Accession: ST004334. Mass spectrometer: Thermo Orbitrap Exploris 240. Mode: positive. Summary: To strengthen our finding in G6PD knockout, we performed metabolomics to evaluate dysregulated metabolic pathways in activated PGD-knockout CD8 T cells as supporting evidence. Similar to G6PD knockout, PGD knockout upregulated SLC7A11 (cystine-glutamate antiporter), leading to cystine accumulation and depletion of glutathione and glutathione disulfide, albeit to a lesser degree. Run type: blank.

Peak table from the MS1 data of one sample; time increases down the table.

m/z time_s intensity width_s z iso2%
300.216 1090 8.3e3 15 - -
229.143 1090 4.7e3 19 - -
235.061 1090 4.4e3 17 - -
213.112 1092 5.7e3 15 - -
308.091 1092 4.7e3 15 - -
315.253 1094 5.0e3 30 - -
219.899 1096 4.6e3 9 - -
288.180 1096 4.1e3 14 - -
239.159 1097 8.2e3 78 - -
187.224 1097 4.4e3 24 - -
227.175 1097 4.1e3 17 - -
228.123 1099 6.1e3 74 - -
195.133 1101 8.9e3 45 - -
239.161 1101 7.7e3 44 - -
157.122 1101 4.3e3 28 - -
346.186 1101 4.2e3 33 - -
239.142 1104 2.1e4 64 - -
169.097 1106 4.3e3 10 - -
234.097 1108 4.6e3 11 - -
204.159 1110 4.5e3 53 - -
283.171 1111 1.2e4 18 - -
292.175 1115 4.3e3 14 - -
484.897 1117 4.5e3 14 - -
195.135 1120 6.0e3 18 - -
161.133 1120 4.1e3 25 - -
310.132 1122 5.3e3 66 - -
308.091 1122 4.9e3 32 - -
315.253 1124 4.7e3 52 - -
288.180 1124 4.3e3 19 - -
157.137 1125 4.9e3 18 - -
205.086 1127 4.2e3 25 - -
143.154 1129 4.9e3 9 - -
160.152 1129 4.3e3 11 - -
284.972 1129 4.0e3 16 - -
150.026 1129 4.0e3 19 - -
157.137 1131 5.0e3 47 - -
326.163 1131 4.7e3 19 - -
234.097 1133 4.7e3 27 - -
274.106 1133 4.4e3 28 - -
508.003 1134 5.5e3 117 - -
227.658 1136 1.1e4 53 - -
223.117 1136 4.7e3 27 - -
187.096 1136 4.2e3 14 - -
538.838 1138 5.3e3 50 - -
151.101 1138 4.3e3 20 - -
456.171 1140 5.2e3 25 - -
293.196 1140 5.2e3 60 - -
205.143 1141 5.3e3 21 - -
404.865 1141 4.7e3 11 - -
270.145 1141 4.5e3 41 - -
195.118 1143 2.4e4 27 - -
322.993 1145 4.5e3 30 - -
362.217 1145 4.4e3 72 - -
394.871 1145 4.4e3 7 - -
125.025 1147 6.2e3 45 - -
244.117 1147 5.4e3 20 - -
147.076 1147 4.6e3 27 - -
180.086 1147 4.1e3 18 - -
758.222 1147 4.0e3 16 - -
227.200 1149 4.9e3 37 - -
143.035 1149 4.1e3 11 - -
175.972 1150 5.5e3 13 - -
299.137 1152 5.2e3 79 - -
150.026 1152 4.6e3 14 - -
161.080 1152 4.2e3 22 - -
163.039 1152 3.7e3 13 - -
199.132 1154 5.4e3 56 - -
143.154 1154 4.5e3 14 - -
195.132 1156 6.6e3 24 - -
275.094 1156 4.1e3 11 - -
225.091 1157 4.6e3 29 - -
237.979 1159 5.0e3 87 - -
133.097 1161 4.7e3 31 - -
288.180 1163 4.3e3 40 - -
201.072 1166 1.6e4 11 - -
200.200 1170 5.2e3 68 - -
125.025 1172 4.4e3 16 - -
382.243 1172 3.7e3 13 - -
158.972 1174 5.1e3 13 - -
150.991 1176 7.0e3 18 - -
132.980 1176 6.1e3 11 - -
157.138 1176 6.0e3 34 - -
322.222 1176 4.1e3 18 - -
157.130 1177 8.6e3 20 - -
202.072 1177 5.6e3 146 - -
223.117 1177 4.4e3 33 - -
132.105 1179 4.1e3 18 - -
436.890 1181 4.9e3 22 - -
553.215 1185 4.9e3 56 - -
232.117 1185 4.5e3 20 - -
